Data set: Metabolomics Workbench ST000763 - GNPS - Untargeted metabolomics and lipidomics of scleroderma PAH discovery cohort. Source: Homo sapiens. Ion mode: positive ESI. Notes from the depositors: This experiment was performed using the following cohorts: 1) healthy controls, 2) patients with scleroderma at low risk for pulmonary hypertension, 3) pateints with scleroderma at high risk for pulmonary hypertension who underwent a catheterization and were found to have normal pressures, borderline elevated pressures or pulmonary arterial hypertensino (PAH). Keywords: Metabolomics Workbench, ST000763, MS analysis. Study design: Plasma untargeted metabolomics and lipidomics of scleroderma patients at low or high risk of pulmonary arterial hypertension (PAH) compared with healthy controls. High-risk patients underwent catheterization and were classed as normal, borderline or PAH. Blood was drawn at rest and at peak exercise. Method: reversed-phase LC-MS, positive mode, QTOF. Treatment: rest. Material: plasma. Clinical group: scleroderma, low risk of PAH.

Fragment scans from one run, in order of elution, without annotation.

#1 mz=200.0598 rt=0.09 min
* 159.0257[13]
* 158.9893[7]
* 158.0874[1]
* 139.9957[21]
* 99.0051[1]
* 98.9716[100]
* 71.9498[2]
* 56.9662[1]
* 54.9862[8]

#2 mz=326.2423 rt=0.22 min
* 309.2458[7]
* 309.2126[33]
* 309.1709[3]
* 309.1423[7]
* 284.1860[8]
* 284.1440[6]
* 266.1360[4]
* 239.1446[6]
* 225.1098[7]
* 225.0757[7]
* 209.1631[14]
* 208.1590[9]
* 199.1347[5]
* 183.1017[6]
* 183.0683[4]
* 181.1691[3]
* 181.0069[5]
* 171.1041[5]
* 127.0814[6]
* 102.1237[3]
* 89.1124[8]
* 88.1091[100]

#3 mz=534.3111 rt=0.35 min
* 517.2865[18]
* 517.2044[9]
* 499.3036[9]
* 452.7639[14]
* 418.6638[53]
* 324.7145[9]
* 320.7191[36]
* 318.7171[24]
* 304.7400[17]
* 302.7416[52]
* 286.7685[21]
* 278.8954[11]
* 276.8993[17]
* 270.8267[19]
* 268.8330[14]
* 262.7618[9]
* 260.9264[16]
* 246.7842[13]
* 244.7877[26]
* 170.8532[13]
* 114.8938[38]
* 112.8961[100]

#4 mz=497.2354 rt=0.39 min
* 497.2327[100]
* 436.9969[12]
* 436.0083[1]
* 414.8944[1]
* 399.0607[1]
* 398.9648[1]
* 398.9195[4]
* 338.9930[1]
* 333.0558[1]
* 332.8934[4]
* 316.9203[14]
* 300.9449[3]
* 234.9156[6]
* 218.9816[1]
* 218.9436[9]
* 136.9397[14]

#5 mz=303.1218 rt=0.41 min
* 303.1194[100]
* 285.1119[4]
* 275.1291[6]
* 258.9339[2]
* 257.1117[1]
* 243.0227[1]
* 221.0037[1]
* 220.9410[11]
* 218.9400[2]
* 207.0643[45]
* 204.9686[1]
* 204.9259[2]
* 195.0651[4]
* 177.0529[1]
* 169.0487[1]
* 160.9014[1]
* 159.0433[16]
* 138.9386[26]
* 136.9403[6]
* 122.9249[1]
* 94.9296[1]
* 91.0536[1]

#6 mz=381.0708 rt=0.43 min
* 381.0698[100]
* 364.2245[1]
* 347.0179[1]
* 346.1802[1]
* 321.1295[3]
* 307.0225[1]
* 307.0053[1]
* 303.1248[3]
* 299.1258[1]
* 299.0102[3]
* 298.9539[1]
* 298.9254[1]
* 283.1480[1]
* 283.1271[1]
* 283.0945[3]
* 283.0307[1]
* 245.0224[1]
* 207.0641[3]
* 195.1225[1]
* 136.9787[1]
* 136.9431[1]
* 136.9351[1]

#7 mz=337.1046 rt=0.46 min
* 337.1028[100]
* 320.1176[2]
* 301.0382[3]
* 279.0966[5]
* 277.0827[3]
* 274.8498[1]
* 267.9973[3]
* 255.1316[3]
* 255.0934[2]
* 255.0633[5]
* 250.2256[1]
* 239.1575[1]
* 238.1221[3]
* 236.9092[1]
* 221.0987[1]
* 219.1675[1]
* 176.8734[1]
* 172.9120[2]
* 140.9361[1]
* 96.9209[2]
* 89.1216[1]
* 88.1135[2]

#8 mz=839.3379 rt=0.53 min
* 839.3361[13]
* 453.1656[100]
* 425.1349[37]

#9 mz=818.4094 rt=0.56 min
* 818.4089[28]
* 432.2376[53]
* 415.2108[100]
* 404.2065[16]
* 397.2007[2]
* 387.1803[26]
* 295.1157[1]
* 281.1381[6]
* 267.1226[2]
* 135.0806[3]
* 119.0861[11]
* 105.0711[1]

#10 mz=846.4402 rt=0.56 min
* 846.4370[18]
* 432.2360[55]
* 415.2092[100]
* 413.8912[2]
* 397.2006[5]
* 295.1174[5]
* 281.1383[15]
* 147.0654[1]
* 135.0808[7]
* 119.0858[14]

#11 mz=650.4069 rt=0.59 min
* 650.4023[100]
* 454.1651[3]
* 453.1644[2]
* 438.1964[1]
* 437.1922[3]
* 432.2335[7]
* 415.2116[23]
* 387.1810[1]
* 281.1374[2]
* 236.1732[1]
* 236.1406[2]
* 235.1897[1]
* 234.1873[1]
* 219.1741[56]
* 203.1419[1]
* 135.0799[1]
* 119.0861[4]

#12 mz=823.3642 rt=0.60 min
* 823.3626[36]
* 453.1666[7]
* 437.1920[100]
* 416.2116[1]
* 415.2129[1]
* 409.1610[18]

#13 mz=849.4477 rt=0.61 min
* 849.4471[79]
* 453.1638[1]
* 437.1920[2]
* 435.2456[29]
* 434.2435[56]
* 433.2402[54]
* 432.2369[29]
* 418.2198[48]
* 417.2173[95]
* 416.2144[100]
* 415.2108[52]
* 398.2042[1]
* 296.1205[1]
* 295.1188[1]
* 283.1442[4]
* 282.1410[6]
* 281.1373[5]
* 136.0841[2]
* 135.0803[4]
* 121.0922[2]
* 120.0892[9]
* 119.0858[18]

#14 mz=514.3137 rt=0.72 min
* 514.3151[100]
* 512.6847[1]
* 454.1606[3]
* 415.2115[23]
* 397.2010[1]
* 371.2265[1]
* 321.1324[2]
* 303.1218[3]
* 295.1169[1]
* 281.1382[2]
* 207.0649[2]
* 135.0802[3]
* 119.0862[12]
* 100.1134[28]
* 83.0872[2]
* 55.0575[1]

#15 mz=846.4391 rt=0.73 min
* 846.4380[14]
* 432.2366[38]
* 415.2095[100]
* 413.8907[1]
* 397.2004[4]
* 295.1175[4]
* 281.1384[13]
* 135.0808[5]
* 119.0859[13]

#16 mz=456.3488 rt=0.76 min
* 456.3528[81]
* 454.7211[4]
* 439.3291[70]
* 421.3281[25]
* 403.3209[22]
* 385.3091[14]
* 375.3277[6]
* 327.1991[15]
* 177.1078[4]
* 133.0874[10]
* 89.0602[6]
* 88.1134[100]

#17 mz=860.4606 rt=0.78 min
* 860.4495[33]
* 474.2774[1]
* 446.2512[66]
* 445.2447[2]
* 432.2336[6]
* 429.2260[100]
* 415.2096[18]
* 309.1300[1]
* 295.1569[2]
* 295.1158[1]
* 281.1382[3]
* 149.0959[1]
* 135.0811[1]
* 133.1013[4]
* 119.0859[6]

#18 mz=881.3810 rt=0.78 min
* 881.3821[19]
* 467.1814[100]
* 453.1626[20]

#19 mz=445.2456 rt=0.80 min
* 445.2458[100]
* 428.9032[2]
* 428.3548[1]
* 428.3427[2]
* 428.3042[3]
* 427.3350[2]
* 427.3116[4]
* 410.3185[2]
* 410.1855[2]
* 409.3056[1]
* 392.3326[1]
* 391.3414[2]
* 374.3142[2]
* 364.3328[2]
* 364.3253[1]
* 253.1895[1]
* 197.0896[1]
* 133.0604[2]
* 120.0900[1]
* 119.0872[2]
* 59.0631[16]

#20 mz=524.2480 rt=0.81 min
* 524.2537[15]
* 507.2256[7]
* 451.1638[100]
* 433.1518[8]
* 395.1008[19]
* 387.1925[8]
* 377.0907[5]
* 339.0368[2]
* 331.1300[11]
* 275.0677[1]
* 175.0141[1]

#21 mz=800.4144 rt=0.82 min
* 800.4101[29]
* 437.1939[1]
* 432.2369[28]
* 415.2106[100]
* 399.2011[1]
* 397.1977[1]
* 386.2083[26]
* 369.1820[55]
* 351.1957[1]
* 313.1201[12]
* 281.1376[6]
* 219.1021[1]
* 135.0805[3]
* 119.0861[10]

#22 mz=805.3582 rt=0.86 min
* 805.3667[42]
* 453.1595[1]
* 437.1926[100]
* 421.2156[5]
* 407.1834[2]
* 391.1843[20]

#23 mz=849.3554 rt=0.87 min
* 453.1674[11]
* 437.1914[45]
* 435.2528[1]
* 435.1609[100]
* 434.2396[2]
* 433.2411[2]
* 432.2338[1]
* 418.2229[3]
* 417.2164[7]
* 416.2149[8]
* 415.2108[4]
* 119.0860[1]

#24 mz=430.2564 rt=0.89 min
* 430.2545[86]
* 413.3402[2]
* 413.2247[2]
* 413.1948[84]
* 395.3210[7]
* 395.1817[13]
* 385.2006[5]
* 279.1222[52]
* 263.2486[2]
* 263.1300[21]
* 251.1265[31]
* 151.0715[2]
* 135.0826[3]
* 133.1022[4]
* 133.0649[100]
* 129.0560[3]
* 119.0863[8]
* 115.0733[3]
* 111.0455[3]
* 105.0715[2]
* 102.1296[2]
* 88.1137[44]

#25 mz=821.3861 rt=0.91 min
* 821.3834[46]
* 479.2382[2]
* 453.1654[13]
* 437.1917[100]
* 423.1568[3]
* 407.1811[90]

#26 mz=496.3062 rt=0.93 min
* 496.3037[100]
* 479.3879[1]
* 479.3444[1]
* 478.3156[1]
* 443.3590[1]
* 443.3192[1]
* 438.1972[1]
* 437.1914[2]
* 436.1639[3]
* 415.3485[1]
* 401.2842[1]
* 397.1973[7]
* 283.1737[2]
* 263.1258[4]
* 197.1867[1]
* 185.0778[1]
* 184.0719[1]
* 133.0679[1]
* 119.0852[3]
* 100.1135[15]
* 99.0939[1]
* 83.0871[2]

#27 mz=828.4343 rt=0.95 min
* 828.4361[84]
* 530.2039[6]
* 529.2035[6]
* 474.1436[6]
* 439.2522[3]
* 438.1935[12]
* 437.1859[10]
* 432.2370[57]
* 430.2589[3]
* 427.2096[5]
* 424.1628[5]
* 416.2318[3]
* 415.2119[88]
* 414.2263[100]
* 413.2749[3]
* 397.2001[95]
* 372.3188[6]
* 372.2893[3]
* 281.1422[7]
* 263.1294[26]
* 135.0813[4]
* 119.0861[22]

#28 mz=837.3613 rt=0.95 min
* 837.3677[30]
* 495.2126[16]
* 453.1660[100]
* 439.2001[4]
* 438.1985[5]
* 437.1910[4]
* 423.2856[1]
* 423.2066[3]
* 423.1564[73]
* 422.2134[2]
* 422.1813[2]
* 421.2143[1]
* 421.1846[1]
* 416.2149[1]

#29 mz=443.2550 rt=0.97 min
* 443.2549[100]
* 425.3743[4]
* 425.3607[3]
* 407.3517[4]
* 407.3340[1]
* 398.2018[6]
* 397.2076[2]
* 389.3399[13]
* 371.3394[1]
* 361.1861[1]
* 339.0083[1]
* 338.9485[1]
* 323.1956[2]
* 277.2432[1]
* 264.1356[3]
* 147.1131[4]
* 135.0814[1]
* 119.0863[8]
* 101.1120[3]
* 100.1143[3]
* 89.1180[1]
* 59.0635[34]

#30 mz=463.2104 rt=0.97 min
* 463.2076[100]
* 446.2147[3]
* 445.3344[4]
* 445.3118[6]
* 433.1881[5]
* 430.0920[5]
* 428.2313[6]
* 427.3198[4]
* 422.1876[2]
* 403.2383[4]
* 376.2415[2]
* 359.1851[2]
* 345.2463[3]
* 320.1681[3]
* 319.2230[2]
* 313.2046[4]
* 257.0343[3]
* 227.0313[4]
* 227.0170[3]
* 147.0205[2]
* 59.0740[2]
* 59.0635[12]

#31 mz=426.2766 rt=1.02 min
* 426.2744[100]
* 409.3165[19]
* 409.2966[4]
* 409.1990[2]
* 409.1797[1]
* 391.2847[3]
* 373.2620[2]
* 313.1309[3]
* 283.1749[5]
* 261.9893[2]
* 233.1186[1]
* 221.1492[2]
* 170.1051[2]
* 149.0212[2]
* 135.0900[2]
* 133.0692[2]
* 114.0927[2]
* 102.1296[1]
* 100.1143[5]
* 89.0629[1]
* 88.1133[49]
* 71.0891[2]

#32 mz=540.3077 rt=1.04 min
* 540.3020[100]
* 523.4039[1]
* 523.3774[3]
* 523.3260[1]
* 522.8916[1]
* 505.4073[1]
* 505.3668[1]
* 487.3701[2]
* 481.2291[35]
* 480.1569[1]
* 477.3922[1]
* 469.3737[1]
* 455.3181[1]
* 453.1640[1]
* 437.2035[1]
* 335.2513[1]
* 327.1983[2]
* 197.1898[2]
* 146.9798[2]
* 125.1099[1]
* 104.1082[3]
* 100.1129[1]

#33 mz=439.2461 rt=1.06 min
* 439.2477[100]
* 422.3533[4]
* 421.3318[6]
* 403.3532[6]
* 403.3109[4]
* 385.3024[4]
* 379.1875[3]
* 375.3346[3]
* 305.1741[4]
* 263.1229[3]
* 261.1107[46]
* 256.8814[4]
* 240.1487[5]
* 239.1450[3]
* 214.9523[8]
* 171.1061[3]
* 161.1312[3]
* 135.0820[3]
* 133.0651[12]
* 119.0854[75]
* 111.0439[6]
* 101.1089[4]

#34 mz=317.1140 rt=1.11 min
* 317.1143[100]
* 300.2649[26]
* 299.2656[7]
* 282.2509[51]
* 281.2489[2]
* 264.2408[13]
* 258.2394[2]
* 256.9662[13]
* 246.2272[10]
* 208.1706[1]
* 166.1356[3]
* 162.1336[4]
* 148.1223[2]
* 138.1338[2]
* 137.0921[2]
* 135.1186[2]
* 119.0839[2]
* 109.1022[2]
* 98.9778[1]
* 95.0888[2]
* 81.0693[2]
* 69.0730[2]

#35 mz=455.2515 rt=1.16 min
* 455.2533[100]
* 438.3488[1]
* 420.3146[1]
* 419.3545[2]
* 414.2571[3]
* 401.3617[1]
* 401.3368[2]
* 397.2047[1]
* 395.3489[4]
* 395.2134[1]
* 395.1553[2]
* 395.1160[2]
* 391.3460[1]
* 337.2732[1]
* 335.1833[1]
* 335.1420[1]
* 289.2495[1]
* 133.0877[1]
* 133.0616[1]
* 119.0846[3]
* 88.1138[1]
* 59.0632[47]

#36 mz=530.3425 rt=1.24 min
* 530.3426[100]
* 513.4084[5]
* 513.3753[2]
* 513.2841[2]
* 479.1861[2]
* 477.3790[5]
* 471.2514[3]
* 471.2192[2]
* 470.1617[2]
* 413.1947[2]
* 389.2687[14]
* 317.2654[13]
* 299.2543[3]
* 281.2455[23]
* 263.2361[5]
* 245.2183[4]
* 208.0423[3]
* 193.1592[2]
* 184.0731[2]
* 171.1192[2]
* 119.0847[3]
* 88.1131[40]

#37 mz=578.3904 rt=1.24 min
* 578.3912[14]
* 561.2722[1]
* 520.3394[100]
* 502.3282[7]
* 451.1645[1]
* 184.0733[14]
* 104.1085[2]

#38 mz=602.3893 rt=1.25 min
* 602.3929[13]
* 544.3389[100]
* 542.3156[1]
* 526.3309[5]
* 184.0738[12]
* 104.1073[3]

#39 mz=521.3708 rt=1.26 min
* 519.6852[4]
* 503.3323[56]
* 444.2581[3]
* 338.2755[5]
* 337.2767[1]
* 259.1115[1]
* 258.1099[2]
* 185.0757[36]
* 184.0727[100]
* 166.0631[2]
* 124.9996[7]
* 105.1111[6]
* 104.1077[21]
* 87.1007[1]
* 86.0976[4]

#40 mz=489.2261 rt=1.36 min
* 489.2259[100]
* 472.3793[1]
* 472.3351[1]
* 472.2771[10]
* 471.3438[1]
* 436.3878[1]
* 431.1702[3]
* 418.3800[3]
* 416.2090[6]
* 415.2055[2]
* 392.3436[2]
* 375.1138[1]
* 282.1413[1]
* 250.1178[1]
* 249.1109[1]
* 223.0493[1]
* 135.0822[1]
* 133.0659[1]
* 120.0907[1]
* 119.0854[4]
* 105.0714[1]
* 59.0632[28]

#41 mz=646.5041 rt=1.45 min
* 646.4981[100]
* 644.4217[1]
* 629.4753[2]
* 561.4210[1]
* 547.3530[1]
* 547.2667[2]
* 461.2843[11]
* 460.2806[7]
* 459.2777[2]
* 417.2547[1]
* 415.2506[1]
* 413.1940[1]
* 184.0737[1]
* 179.1187[1]
* 178.1180[1]
* 177.1083[2]
* 134.0882[1]
* 133.0856[3]
* 119.0848[1]
* 100.1137[1]
* 89.0605[1]

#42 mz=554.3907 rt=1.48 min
* 554.3920[14]
* 496.3383[100]
* 478.3292[7]
* 184.0731[18]
* 104.1077[2]

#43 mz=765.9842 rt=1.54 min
* 765.9850[24]
* 519.3259[7]
* 518.3208[100]
* 459.2474[26]
* 104.1046[2]

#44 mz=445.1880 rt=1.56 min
* 445.1902[100]
* 428.3705[2]
* 428.3530[2]
* 428.3162[6]
* 392.3248[1]
* 389.1299[34]
* 335.1810[6]
* 335.1733[2]
* 333.0669[6]
* 279.1219[3]
* 271.2096[1]
* 243.1647[2]
* 223.0548[11]
* 215.1431[4]
* 205.0449[3]
* 200.1162[1]
* 185.1289[2]
* 177.0658[1]
* 159.0852[1]
* 151.0781[1]
* 83.0500[1]
* 57.0748[2]

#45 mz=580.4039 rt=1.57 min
* 563.3353[4]
* 534.2991[1]
* 531.2757[2]
* 522.3514[100]
* 520.3148[1]
* 504.3425[3]
* 497.3392[2]
* 496.3401[1]
* 435.1642[1]
* 184.0734[33]

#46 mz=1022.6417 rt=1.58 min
* 1022.6472[100]
* 1015.6879[5]
* 1015.6357[6]
* 1014.6556[7]
* 1014.6049[4]
* 1013.6527[19]
* 1005.6577[3]
* 546.3477[3]
* 544.3280[2]
* 536.3011[8]
* 535.3011[13]
* 534.2950[17]
* 520.3266[3]
* 519.3168[9]
* 518.3211[28]
* 504.3528[2]
* 502.3541[3]
* 501.3208[2]
* 497.3371[5]
* 496.3362[27]
* 459.2623[2]
* 104.1068[3]

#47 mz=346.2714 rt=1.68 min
* 346.2737[100]
* 329.2488[4]
* 329.0826[5]
* 329.0055[66]
* 328.2267[2]
* 311.2420[6]
* 302.0238[10]
* 284.0190[8]
* 268.3012[3]
* 263.1466[4]
* 258.0322[2]
* 252.9954[16]
* 250.9941[8]
* 242.0075[4]
* 214.0455[4]
* 189.1646[2]
* 176.9901[9]
* 174.9910[13]
* 122.0141[2]
* 115.1238[2]
* 98.9848[27]
* 88.1131[3]

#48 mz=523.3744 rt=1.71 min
* 521.6956[4]
* 505.3483[67]
* 446.2738[4]
* 340.2928[6]
* 339.2902[2]
* 258.1099[3]
* 185.0761[33]
* 184.0732[100]
* 166.0624[2]
* 125.0001[7]
* 105.1106[7]
* 104.1076[24]
* 86.0976[4]

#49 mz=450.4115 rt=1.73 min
* 450.4149[100]
* 433.3341[2]
* 433.2404[4]
* 433.1997[4]
* 433.1568[30]
* 432.3504[5]
* 415.3226[2]
* 414.3321[1]
* 391.2807[2]
* 367.1917[4]
* 363.2949[2]
* 279.1120[1]
* 236.1636[2]
* 213.1669[1]
* 88.1140[81]
* 60.0823[1]
* 59.0654[5]

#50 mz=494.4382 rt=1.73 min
* 494.4380[100]
* 492.7832[4]
* 477.3385[5]
* 477.2703[3]
* 477.2243[5]
* 477.2013[6]
* 435.2770[15]
* 435.1681[6]
* 435.1495[5]
* 407.2379[2]
* 379.0943[2]
* 365.1791[2]
* 283.1733[5]
* 229.0008[4]
* 184.0695[2]
* 166.0624[3]
* 165.0290[3]
* 163.0128[3]
* 124.9996[2]
* 88.1125[53]
* 87.0972[3]
* 86.0958[2]

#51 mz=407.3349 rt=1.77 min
* 389.3330[20]
* 347.1847[76]
* 325.2156[20]
* 239.1478[82]
* 239.1259[11]
* 155.0079[21]
* 135.1169[9]
* 133.0813[31]
* 101.0668[10]
* 89.1188[28]
* 89.1081[5]
* 89.0629[26]
* 88.1150[100]
* 84.0885[7]

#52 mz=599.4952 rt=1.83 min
* 599.4918[100]
* 582.4625[1]
* 539.3304[1]
* 526.2929[2]
* 512.3608[8]
* 511.3568[3]
* 510.3492[2]
* 470.2267[2]
* 436.2475[1]
* 364.1773[1]
* 319.1935[15]
* 297.2475[1]
* 297.2375[1]
* 219.1743[2]
* 184.0739[2]
* 163.1122[2]
* 104.1078[1]
* 59.0627[10]

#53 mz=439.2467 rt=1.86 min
* 439.2461[100]
* 422.3471[4]
* 421.2666[3]
* 379.2371[3]
* 379.2187[8]
* 327.2881[3]
* 319.1933[76]
* 305.1728[6]
* 263.1273[8]
* 240.1551[2]
* 207.0996[10]
* 199.1094[2]
* 175.1116[2]
* 171.1191[2]
* 161.1308[5]
* 159.1153[3]
* 149.0945[2]
* 135.0793[11]
* 133.0640[4]
* 119.0849[3]
* 107.0858[4]
* 101.0239[2]

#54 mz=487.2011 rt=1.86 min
* 487.1965[100]
* 470.3900[1]
* 470.3700[2]
* 470.2609[1]
* 452.3875[1]
* 434.3570[2]
* 428.2807[2]
* 416.3474[1]
* 406.3791[1]
* 353.1278[7]
* 343.1734[1]
* 219.0549[16]
* 157.0607[1]
* 153.1253[1]
* 88.1141[2]

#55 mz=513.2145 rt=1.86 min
* 513.2128[41]
* 496.4009[1]
* 495.3492[3]
* 457.1496[100]
* 393.1745[2]
* 250.9832[2]
* 186.0759[3]
* 185.0770[3]
* 184.0733[4]

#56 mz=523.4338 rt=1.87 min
* 523.4307[8]
* 521.6820[4]
* 505.4203[8]
* 505.3487[54]
* 446.2695[4]
* 359.1892[4]
* 340.2992[6]
* 185.0753[26]
* 184.0729[100]
* 124.9998[5]
* 105.1113[5]
* 104.1067[17]
* 86.0975[4]
* 59.0633[20]

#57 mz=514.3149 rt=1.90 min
* 514.3162[82]
* 510.3563[4]
* 497.4129[4]
* 479.4054[2]
* 461.4036[2]
* 458.1517[100]
* 457.1527[15]
* 443.3982[2]
* 443.3743[3]
* 433.4041[3]
* 415.2180[2]
* 415.1966[3]
* 394.1844[1]
* 321.1288[2]
* 303.1225[8]
* 281.1356[2]
* 250.9799[3]
* 207.0647[4]
* 184.0704[2]
* 135.0778[2]
* 119.0875[4]
* 100.1125[7]

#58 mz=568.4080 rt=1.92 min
* 568.4057[17]
* 510.3531[100]
* 492.3431[7]
* 184.0729[11]
* 104.1078[3]

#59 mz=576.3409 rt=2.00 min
* 574.4895[2]
* 531.2728[66]
* 433.1569[3]
* 411.1790[5]
* 397.2000[10]
* 307.1172[3]
* 263.1269[10]
* 235.1481[1]
* 133.0647[6]
* 119.0859[26]
* 88.1138[100]

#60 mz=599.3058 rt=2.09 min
* 599.3074[100]
* 582.3522[1]
* 582.2484[2]
* 539.2172[1]
* 531.2708[63]
* 526.2938[1]
* 511.1995[1]
* 470.2237[5]
* 411.1777[4]
* 397.2037[6]
* 321.2605[1]
* 307.1188[3]
* 263.1293[4]
* 243.1088[1]
* 235.1482[1]
* 219.1744[10]
* 217.1543[1]
* 163.1104[1]
* 133.0647[3]
* 119.0861[13]
* 111.0930[2]
* 69.0464[8]

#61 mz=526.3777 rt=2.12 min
* 509.4043[18]
* 509.1835[100]
* 508.3627[1]
* 453.1207[18]
* 397.0600[4]
* 335.1783[3]
* 327.2011[17]
* 321.0240[2]
* 279.1143[3]
* 271.2006[2]
* 223.0502[6]
* 186.0786[3]
* 185.0757[4]
* 184.0730[10]
* 177.1110[3]
* 159.0798[1]
* 133.0859[6]
* 89.0602[3]

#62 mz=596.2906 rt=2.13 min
* 596.2865[100]
* 578.4896[22]
* 578.4617[2]
* 578.4492[3]
* 561.4911[6]
* 561.4492[2]
* 560.4808[6]
* 560.4642[2]
* 560.4548[4]
* 542.4642[2]
* 536.2992[7]
* 536.2751[2]
* 536.2646[3]
* 536.1827[3]
* 497.2800[2]
* 464.3819[3]
* 436.3439[3]
* 406.3753[2]
* 392.3665[3]
* 279.2259[4]
* 184.0771[2]
* 88.1127[24]

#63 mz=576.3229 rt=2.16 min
* 576.3225[100]
* 574.4878[1]
* 531.2727[31]
* 411.1806[3]
* 397.2005[5]
* 307.1188[2]
* 263.1274[4]
* 243.1036[1]
* 235.1493[1]
* 135.0804[1]
* 133.0636[3]
* 119.0859[12]
* 88.1138[18]
